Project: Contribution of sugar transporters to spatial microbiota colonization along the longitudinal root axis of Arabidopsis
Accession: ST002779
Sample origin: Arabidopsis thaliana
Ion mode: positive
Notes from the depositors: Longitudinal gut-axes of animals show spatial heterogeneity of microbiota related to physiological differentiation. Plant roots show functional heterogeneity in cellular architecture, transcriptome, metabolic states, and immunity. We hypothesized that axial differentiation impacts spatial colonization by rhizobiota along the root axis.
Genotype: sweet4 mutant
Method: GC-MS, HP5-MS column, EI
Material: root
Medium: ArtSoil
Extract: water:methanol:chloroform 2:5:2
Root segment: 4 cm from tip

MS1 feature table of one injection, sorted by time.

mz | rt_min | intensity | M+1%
150.0 | 7.46 | 3.4e3 | -
152.0 | 7.47 | 1.7e3 | -
89.0 | 7.50 | 4.2e3 | -
189.0 | 7.51 | 3.5e3 | -
192.9 | 7.51 | 2.1e3 | 23
207.0 | 7.52 | 1.4e4 | 21
265.0 | 7.52 | 1.3e4 | 27
146.1 | 7.52 | 5.9e3 | -
251.0 | 7.52 | 3.9e3 | 28
170.0 | 7.52 | 2.1e3 | -
204.9 | 7.52 | 2.0e3 | -
353.1 | 7.52 | 1.7e3 | -
371.1 | 7.52 | 1.1e4 | 27
249.0 | 7.52 | 8.8e3 | 25
191.0 | 7.52 | 4.9e3 | 23
188.0 | 7.52 | 2.4e3 | -
187.1 | 7.52 | 3.9e3 | -
355.0 | 7.54 | 1.8e3 | 30
97.1 | 7.55 | 4.9e3 | -
68.1 | 7.55 | 3.5e3 | -
109.1 | 7.55 | 2.9e3 | -
82.0 | 7.55 | 2.5e3 | -
124.0 | 7.55 | 1.7e3 | -
99.0 | 7.55 | 2.3e3 | -
137.0 | 7.55 | 2.8e3 | -
135.0 | 7.56 | 1.0e4 | -
98.0 | 7.56 | 7.0e3 | -
89.0 | 7.56 | 5.3e3 | -
119.0 | 7.56 | 3.6e3 | -
113.0 | 7.56 | 2.7e3 | -
167.0 | 7.56 | 2.3e3 | -
121.0 | 7.56 | 2.0e3 | -
211.0 | 7.56 | 1.4e4 | 18
256.1 | 7.56 | 1.4e4 | 17
195.0 | 7.56 | 8.3e3 | 20
180.9 | 7.56 | 2.5e3 | 22
225.0 | 7.56 | 2.2e3 | 22
166.0 | 7.59 | 2.6e3 | -
151.0 | 7.60 | 3.0e3 | -
187.0 | 7.64 | 2.0e3 | -
355.0 | 7.67 | 1.8e3 | 33
103.0 | 7.67 | 1.4e4 | -
86.0 | 7.67 | 9.4e3 | -
146.1 | 7.67 | 8.9e3 | -
191.1 | 7.67 | 8.6e3 | 22
119.0 | 7.67 | 8.4e3 | -
105.0 | 7.67 | 4.1e3 | -
116.0 | 7.67 | 3.9e3 | -
162.0 | 7.67 | 3.5e3 | -
189.0 | 7.67 | 2.1e3 | -
176.1 | 7.67 | 1.3e4 | -
104.0 | 7.67 | 7.7e3 | -
100.0 | 7.67 | 6.1e3 | -
218.1 | 7.67 | 5.3e3 | 23
117.0 | 7.67 | 4.9e3 | -
101.0 | 7.67 | 4.7e3 | -
99.0 | 7.67 | 4.4e3 | -
171.0 | 7.67 | 3.7e3 | -
177.0 | 7.67 | 3.3e3 | -
87.0 | 7.67 | 2.8e3 | -
61.0 | 7.68 | 2.9e3 | -
237.0 | 7.68 | 4.9e3 | 17
227.0 | 7.68 | 4.7e3 | 22
195.0 | 7.68 | 1.7e3 | 15
225.0 | 7.69 | 6.8e3 | 20
268.0 | 7.69 | 2.2e3 | -
180.9 | 7.69 | 2.1e3 | 20
216.1 | 7.71 | 6.7e3 | 23
188.1 | 7.71 | 5.9e3 | -
231.1 | 7.71 | 2.3e3 | -
172.0 | 7.72 | 3.2e3 | -
114.0 | 7.72 | 2.3e3 | -
70.1 | 7.73 | 1.3e4 | -
170.2 | 7.73 | 8.8e3 | 18
84.1 | 7.73 | 8.2e3 | -
99.1 | 7.73 | 8.1e3 | -
98.1 | 7.73 | 8.0e3 | -
113.1 | 7.73 | 7.2e3 | -
112.1 | 7.73 | 5.4e3 | -
83.1 | 7.73 | 4.2e3 | -
141.1 | 7.73 | 3.0e3 | -
128.0 | 7.73 | 2.6e3 | -
140.1 | 7.73 | 1.7e3 | -
146.0 | 7.74 | 2.5e3 | -
140.0 | 7.80 | 2.0e3 | -
126.0 | 7.80 | 9.3e3 | -
181.0 | 7.80 | 7.3e3 | 11
139.0 | 7.80 | 4.9e3 | -
113.0 | 7.80 | 2.3e3 | -
112.1 | 7.81 | 9.3e3 | -
82.0 | 7.81 | 2.3e3 | -
169.0 | 7.82 | 2.8e3 | -
85.1 | 7.85 | 4.0e3 | -
89.0 | 7.86 | 2.3e3 | -
98.1 | 7.89 | 2.3e3 | -
113.0 | 7.89 | 1.8e3 | -
91.0 | 7.92 | 6.8e3 | -
200.0 | 7.92 | 1.9e3 | -
108.0 | 7.92 | 5.2e3 | -
88.0 | 7.92 | 3.8e3 | -
195.0 | 7.92 | 2.3e3 | -
109.0 | 7.92 | 2.1e3 | -
198.0 | 7.92 | 2.0e3 | -
121.0 | 7.92 | 1.8e3 | -
285.1 | 7.92 | 1.1e4 | 17
118.0 | 7.92 | 7.2e3 | -
116.0 | 7.92 | 5.7e3 | -
143.0 | 7.92 | 4.3e3 | -
61.0 | 7.92 | 2.7e3 | -
120.0 | 7.92 | 1.8e3 | -
215.1 | 7.93 | 8.1e3 | 20
132.0 | 7.93 | 6.6e3 | -
83.1 | 7.93 | 3.4e3 | -
95.0 | 7.93 | 2.0e3 | -
207.0 | 7.96 | 5.3e3 | 21
265.0 | 7.96 | 3.0e3 | -
248.9 | 7.96 | 2.1e3 | -
369.1 | 7.96 | 1.1e4 | 36
117.0 | 7.96 | 1.1e4 | -
191.0 | 7.96 | 1.8e3 | -
156.0 | 7.97 | 1.2e4 | 16
141.1 | 7.98 | 1.7e3 | -
71.1 | 7.98 | 6.1e3 | -
85.1 | 7.98 | 4.9e3 | -
100.0 | 7.99 | 9.6e3 | -
128.1 | 7.99 | 3.3e3 | -
246.1 | 7.99 | 3.0e3 | 24
101.0 | 7.99 | 2.9e3 | -
129.0 | 7.99 | 2.3e3 | -
142.1 | 7.99 | 1.7e3 | -
189.0 | 8.03 | 2.8e3 | -
169.0 | 8.03 | 1.5e4 | 20
103.0 | 8.03 | 6.9e3 | -
139.0 | 8.03 | 2.0e3 | -
193.1 | 8.03 | 4.7e3 | 19
87.0 | 8.04 | 2.9e3 | -
98.0 | 8.08 | 2.0e3 | -
97.0 | 8.08 | 3.1e3 | -
227.1 | 8.09 | 1.2e4 | 24
212.0 | 8.09 | 2.8e3 | 25
139.0 | 8.09 | 1.9e3 | -
217.0 | 8.09 | 3.7e3 | 19
211.0 | 8.10 | 2.3e3 | -
180.0 | 8.14 | 5.0e3 | -
379.1 | 8.15 | 2.8e3 | 29
322.0 | 8.15 | 1.8e3 | 22
266.0 | 8.16 | 2.8e3 | -
208.0 | 8.16 | 2.6e3 | -
207.0 | 8.16 | 1.0e4 | -
265.0 | 8.16 | 8.8e3 | -
249.0 | 8.16 | 5.1e3 | 27
251.0 | 8.16 | 2.1e3 | 23
267.0 | 8.16 | 2.2e3 | 24
150.0 | 8.17 | 2.6e3 | -
133.0 | 8.17 | 6.9e3 | -
102.0 | 8.17 | 2.1e3 | -
74.0 | 8.18 | 1.4e4 | -
115.0 | 8.18 | 3.8e3 | -
116.0 | 8.18 | 2.6e3 | -
113.0 | 8.18 | 2.1e3 | -
66.0 | 8.18 | 1.5e4 | -
100.0 | 8.18 | 1.1e4 | -
87.0 | 8.18 | 1.0e4 | -
132.0 | 8.18 | 8.1e3 | -
186.1 | 8.18 | 7.8e3 | 23
204.1 | 8.18 | 5.6e3 | -
64.0 | 8.18 | 4.2e3 | -
114.0 | 8.18 | 4.1e3 | -
157.0 | 8.18 | 3.9e3 | -
155.0 | 8.18 | 3.5e3 | -
101.0 | 8.18 | 3.3e3 | -
141.0 | 8.18 | 2.0e3 | -
174.1 | 8.19 | 1.0e4 | -
209.0 | 8.20 | 2.1e3 | 23
96.0 | 8.21 | 2.4e3 | -
221.0 | 8.22 | 2.3e3 | 22
85.0 | 8.23 | 4.1e3 | -
159.0 | 8.24 | 1.7e3 | -
100.0 | 8.24 | 7.3e3 | -
144.1 | 8.25 | 4.3e3 | -
248.0 | 8.26 | 3.4e3 | 28
90.0 | 8.27 | 2.6e3 | -
152.0 | 8.27 | 2.1e3 | -
103.1 | 8.27 | 1.2e4 | -
101.0 | 8.27 | 7.7e3 | -
191.0 | 8.27 | 4.4e3 | 23
88.0 | 8.27 | 4.4e3 | -
61.0 | 8.27 | 3.2e3 | -
145.0 | 8.27 | 2.8e3 | -
104.0 | 8.27 | 2.4e3 | -
95.0 | 8.28 | 2.5e3 | -
205.0 | 8.28 | 2.4e3 | 23
89.0 | 8.28 | 3.9e3 | -
98.0 | 8.31 | 2.8e3 | -
231.0 | 8.31 | 2.2e3 | -
89.5 | 8.32 | 2.2e3 | -
194.0 | 8.32 | 6.2e3 | -
228.0 | 8.32 | 4.0e3 | -
181.0 | 8.32 | 3.6e3 | -
195.0 | 8.32 | 2.0e3 | -
336.0 | 8.33 | 1.4e4 | 18
241.0 | 8.33 | 6.9e3 | -
211.0 | 8.33 | 3.7e3 | 25
225.0 | 8.33 | 2.7e3 | 25
227.0 | 8.33 | 3.1e3 | -
242.0 | 8.33 | 2.8e3 | -
144.0 | 8.36 | 2.0e3 | -
217.1 | 8.37 | 6.6e3 | 24
209.0 | 8.42 | 2.2e3 | -
91.0 | 8.42 | 8.7e3 | 14
80.0 | 8.42 | 6.5e3 | -
65.0 | 8.42 | 6.0e3 | -
115.0 | 8.42 | 5.2e3 | -
119.0 | 8.42 | 4.4e3 | -
105.0 | 8.42 | 4.2e3 | -
128.0 | 8.42 | 3.4e3 | -
64.0 | 8.42 | 2.7e3 | -
159.0 | 8.42 | 2.1e3 | -
100.0 | 8.44 | 5.7e3 | -
113.1 | 8.44 | 3.3e3 | -
158.0 | 8.44 | 2.9e3 | -
114.0 | 8.44 | 2.7e3 | -
144.0 | 8.44 | 2.3e3 | -
116.0 | 8.44 | 1.0e4 | -
132.1 | 8.45 | 1.2e4 | -
85.1 | 8.45 | 9.0e3 | -
71.1 | 8.45 | 8.2e3 | -
146.0 | 8.45 | 3.1e3 | -
84.1 | 8.45 | 2.9e3 | -
99.0 | 8.45 | 2.9e3 | -
141.1 | 8.45 | 2.1e3 | -
109.0 | 8.46 | 1.8e3 | -
129.0 | 8.46 | 5.7e3 | -
145.0 | 8.46 | 3.5e3 | -
66.9 | 8.46 | 2.7e3 | -
157.0 | 8.46 | 2.0e3 | -
228.0 | 8.48 | 8.2e3 | 20
125.1 | 8.49 | 2.5e3 | -
98.1 | 8.49 | 2.9e3 | -
211.1 | 8.49 | 2.6e3 | 22
171.1 | 8.50 | 3.9e3 | 17
186.1 | 8.52 | 5.3e3 | 21
114.1 | 8.57 | 8.6e3 | -
117.0 | 8.57 | 6.6e3 | -
158.0 | 8.57 | 2.8e3 | -
262.1 | 8.57 | 1.5e4 | 28
172.1 | 8.57 | 6.6e3 | -
188.1 | 8.57 | 5.3e3 | -
115.0 | 8.57 | 3.7e3 | -
116.0 | 8.57 | 3.4e3 | -
119.0 | 8.57 | 2.7e3 | -
189.0 | 8.57 | 2.6e3 | -
144.0 | 8.57 | 2.3e3 | -
89.0 | 8.57 | 2.4e3 | -
113.0 | 8.57 | 2.3e3 | -
259.0 | 8.57 | 3.4e3 | 29
128.0 | 8.57 | 2.9e3 | -
180.0 | 8.58 | 3.3e3 | -
240.0 | 8.61 | 2.2e3 | -
232.1 | 8.62 | 3.9e3 | 25
260.1 | 8.62 | 2.1e3 | 27
128.1 | 8.64 | 4.8e3 | -
173.1 | 8.64 | 4.6e3 | -
156.1 | 8.64 | 4.2e3 | -
99.0 | 8.64 | 4.0e3 | -
155.1 | 8.64 | 3.0e3 | -
98.0 | 8.64 | 2.4e3 | -
84.1 | 8.64 | 5.3e3 | -
85.1 | 8.65 | 1.6e4 | -
204.1 | 8.65 | 1.4e4 | -
129.0 | 8.65 | 1.1e4 | -
203.0 | 8.65 | 1.1e4 | -
101.0 | 8.65 | 8.1e3 | -
219.1 | 8.65 | 8.0e3 | -
217.1 | 8.65 | 5.6e3 | -
88.0 | 8.65 | 3.9e3 | -
220.1 | 8.65 | 3.4e3 | -
293.1 | 8.65 | 3.3e3 | -
96.0 | 8.65 | 3.1e3 | -
171.0 | 8.65 | 2.0e3 | -
116.0 | 8.65 | 1.4e4 | -
104.0 | 8.65 | 1.2e4 | -
175.0 | 8.65 | 1.0e4 | -
373.1 | 8.65 | 8.0e3 | 31
287.0 | 8.65 | 7.7e3 | 18
102.0 | 8.65 | 6.8e3 | -
138.9 | 8.65 | 5.2e3 | -
143.0 | 8.65 | 3.8e3 | -
162.0 | 8.65 | 2.5e3 | -
157.0 | 8.65 | 1.7e3 | -
145.0 | 8.66 | 1.5e4 | -
239.0 | 8.66 | 1.5e4 | 21
89.0 | 8.66 | 1.4e4 | -
120.0 | 8.66 | 1.3e4 | -
180.0 | 8.66 | 1.3e4 | -
297.2 | 8.66 | 1.1e4 | -
70.1 | 8.66 | 9.6e3 | -
176.0 | 8.66 | 8.5e3 | -
113.0 | 8.66 | 8.3e3 | -
91.0 | 8.66 | 7.9e3 | -
161.0 | 8.66 | 7.3e3 | -
387.1 | 8.66 | 7.3e3 | 39
89.8 | 8.66 | 6.4e3 | -
237.0 | 8.66 | 5.0e3 | -
241.0 | 8.66 | 4.6e3 | 21
109.0 | 8.66 | 3.7e3 | -
281.0 | 8.66 | 2.3e3 | -
112.0 | 8.66 | 2.2e3 | -
92.0 | 8.66 | 2.2e3 | -
359.0 | 8.66 | 2.0e3 | 37
95.0 | 8.66 | 1.9e3 | -
106.0 | 8.66 | 5.4e3 | -
252.0 | 8.66 | 3.7e3 | -
93.0 | 8.66 | 3.4e3 | -
97.0 | 8.66 | 2.8e3 | -
295.1 | 8.66 | 2.3e3 | -
311.0 | 8.66 | 2.3e3 | -
83.0 | 8.66 | 2.8e3 | -
238.0 | 8.69 | 2.1e3 | -
82.0 | 8.70 | 2.0e3 | -
224.0 | 8.70 | 3.1e3 | -
175.0 | 8.70 | 3.0e3 | -
254.1 | 8.70 | 2.8e3 | -
217.0 | 8.70 | 2.0e3 | -
146.1 | 8.71 | 1.2e4 | -
144.0 | 8.71 | 4.7e3 | -
286.0 | 8.71 | 3.1e3 | 21
173.0 | 8.73 | 1.2e4 | 17
129.0 | 8.73 | 6.4e3 | -
101.0 | 8.73 | 5.7e3 | -
116.0 | 8.73 | 3.7e3 | -
85.1 | 8.73 | 3.5e3 | -
99.0 | 8.73 | 2.0e3 | -
120.9 | 8.75 | 2.1e3 | -
171.0 | 8.75 | 7.1e3 | 18
163.0 | 8.75 | 6.0e3 | 15
137.0 | 8.75 | 5.8e3 | 12
164.9 | 8.75 | 3.2e3 | -
83.0 | 8.77 | 2.7e3 | -
211.1 | 8.78 | 5.0e3 | 25
68.1 | 8.78 | 3.4e3 | -
265.0 | 8.78 | 1.9e3 | 27
236.0 | 8.78 | 1.7e3 | 23
341.0 | 8.80 | 2.5e3 | 32
231.1 | 8.81 | 1.5e4 | 25
136.0 | 8.83 | 1.0e4 | 15
106.0 | 8.83 | 7.6e3 | -
129.0 | 8.86 | 3.3e3 | -
101.0 | 8.86 | 2.0e3 | -
173.0 | 8.86 | 1.9e3 | -
117.0 | 8.86 | 1.2e4 | -
219.1 | 8.86 | 7.5e3 | -
146.1 | 8.86 | 5.2e3 | -
100.0 | 8.86 | 4.8e3 | -
211.0 | 8.86 | 1.9e3 | -
218.1 | 8.87 | 1.3e4 | -
220.1 | 8.87 | 2.7e3 | -
183.0 | 8.89 | 2.3e3 | -
116.0 | 8.89 | 2.3e3 | -
232.1 | 8.89 | 4.9e3 | 23
115.0 | 8.90 | 6.4e3 | -
216.0 | 8.90 | 3.1e3 | -
341.0 | 8.92 | 2.0e3 | 34
156.1 | 8.93 | 3.1e3 | -
85.1 | 8.94 | 3.3e3 | -
117.0 | 9.00 | 7.6e3 | -
112.0 | 9.00 | 5.1e3 | -
68.0 | 9.00 | 2.0e3 | -
256.0 | 9.01 | 3.3e3 | 13
162.0 | 9.01 | 2.9e3 | -
217.1 | 9.01 | 2.3e3 | -
100.0 | 9.02 | 6.4e3 | -
248.1 | 9.02 | 1.5e4 | 27
86.0 | 9.02 | 9.0e3 | -
276.1 | 9.02 | 5.2e3 | 27
133.0 | 9.03 | 7.3e3 | -
150.0 | 9.03 | 2.3e3 | -
172.0 | 9.03 | 6.2e3 | -
129.0 | 9.03 | 4.4e3 | -
173.1 | 9.03 | 4.1e3 | -
116.0 | 9.03 | 2.8e3 | -
218.1 | 9.03 | 2.4e3 | 21
113.0 | 9.04 | 1.7e3 | -
61.0 | 9.04 | 2.4e3 | -
183.0 | 9.04 | 4.3e3 | -
156.1 | 9.04 | 2.9e3 | -
109.0 | 9.05 | 2.2e3 | -
98.0 | 9.08 | 1.8e3 | -
207.0 | 9.09 | 6.6e3 | 19
191.0 | 9.09 | 2.5e3 | -
250.9 | 9.09 | 2.1e3 | 30
344.9 | 9.09 | 1.8e3 | 30
266.9 | 9.09 | 1.7e3 | -
310.9 | 9.10 | 1.9e3 | 35
116.0 | 9.10 | 4.5e3 | -
101.0 | 9.10 | 2.0e3 | -
144.0 | 9.10 | 2.0e3 | -
240.0 | 9.11 | 2.5e3 | 24
71.1 | 9.14 | 6.8e3 | -
85.1 | 9.14 | 4.7e3 | -
